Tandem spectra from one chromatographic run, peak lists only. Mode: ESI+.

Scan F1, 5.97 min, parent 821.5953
817.6426 (8) / 821.5952 (1000).

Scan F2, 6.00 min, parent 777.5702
773.6197 (5) / 777.5700 (1000).

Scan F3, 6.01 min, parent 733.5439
733.5440 (1000).

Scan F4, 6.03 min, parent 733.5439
733.5439 (1000).

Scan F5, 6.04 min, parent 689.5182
689.5181 (1000) / 689.8685 (6).

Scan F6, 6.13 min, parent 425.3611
411.3638 (7) / 425.3613 (1000).

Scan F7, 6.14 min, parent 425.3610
180.9890 (8) / 327.2647 (6) / 393.3568 (5) / 411.3643 (9) / 423.3655 (23) / 425.3604 (1000).

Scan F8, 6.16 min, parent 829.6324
89.0546 (15) / 95.0121 (15) / 117.0883 (18) / 143.0977 (19) / 147.0443 (15) / 175.0927 (15) / 195.0494 (15) / 299.0571 (17) / 325.0795 (14) / 337.2522 (13) / 364.2387 (15) / 397.3322 (14) / 425.3747 (13) / 433.3091 (14) / 825.5121 (14) / 825.6346 (107) / 826.5264 (21) / 826.5544 (24) / 826.6109 (59) / 826.6411 (79) / 827.6187 (383) / 829.6383 (1000).

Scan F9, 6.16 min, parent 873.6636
147.0403 (17) / 167.1003 (16) / 177.1102 (18) / 199.1697 (14) / 223.1752 (15) / 227.2009 (73) / 228.2020 (12) / 283.2660 (17) / 395.3723 (17) / 409.2273 (31) / 426.3572 (23) / 429.3665 (23) / 441.3047 (21) / 457.3329 (15) / 869.5806 (27) / 869.6508 (40) / 869.7302 (19) / 870.6649 (60) / 870.7294 (12) / 871.4915 (15) / 871.6470 (289) / 873.6600 (1000).

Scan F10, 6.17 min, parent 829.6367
147.0435 (12) / 149.0511 (12) / 175.1075 (11) / 215.1447 (13) / 227.2020 (19) / 237.1554 (15) / 301.2122 (11) / 323.1956 (11) / 403.2877 (10) / 413.2668 (16) / 525.3552 (11) / 541.3916 (16) / 602.2874 (9) / 810.5704 (14) / 811.5782 (9) / 823.7640 (13) / 825.4420 (13) / 825.5211 (13) / 825.6356 (65) / 826.6160 (54) / 827.6171 (287) / 829.6374 (1000).

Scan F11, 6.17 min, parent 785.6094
117.0877 (34) / 227.1417 (15) / 255.1449 (17) / 309.2496 (19) / 323.2687 (15) / 365.1379 (195) / 366.1386 (49) / 368.1466 (17) / 411.3521 (15) / 423.3627 (21) / 461.2964 (16) / 471.3253 (26) / 485.3013 (17) / 489.3636 (17) / 588.5403 (17) / 780.5718 (16) / 781.5899 (93) / 782.5036 (18) / 782.6082 (87) / 783.5936 (587) / 784.0604 (26) / 785.6095 (1000).

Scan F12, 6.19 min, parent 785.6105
83.0414 (16) / 113.1244 (11) / 125.0915 (12) / 159.1088 (12) / 186.1221 (12) / 199.1708 (17) / 215.1440 (15) / 227.1959 (12) / 251.1720 (12) / 260.2371 (12) / 291.1947 (12) / 327.2668 (13) / 333.1622 (14) / 365.1347 (126) / 365.1741 (13) / 366.1450 (12) / 781.5229 (14) / 781.5835 (64) / 782.5986 (61) / 783.5958 (394) / 784.0652 (13) / 785.6097 (1000).

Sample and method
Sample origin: Homo sapiens
MS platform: maXis
Study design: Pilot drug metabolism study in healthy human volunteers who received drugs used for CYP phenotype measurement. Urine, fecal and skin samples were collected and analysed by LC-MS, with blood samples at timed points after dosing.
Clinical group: healthy
Material: skin
Study: DrugMetabolism
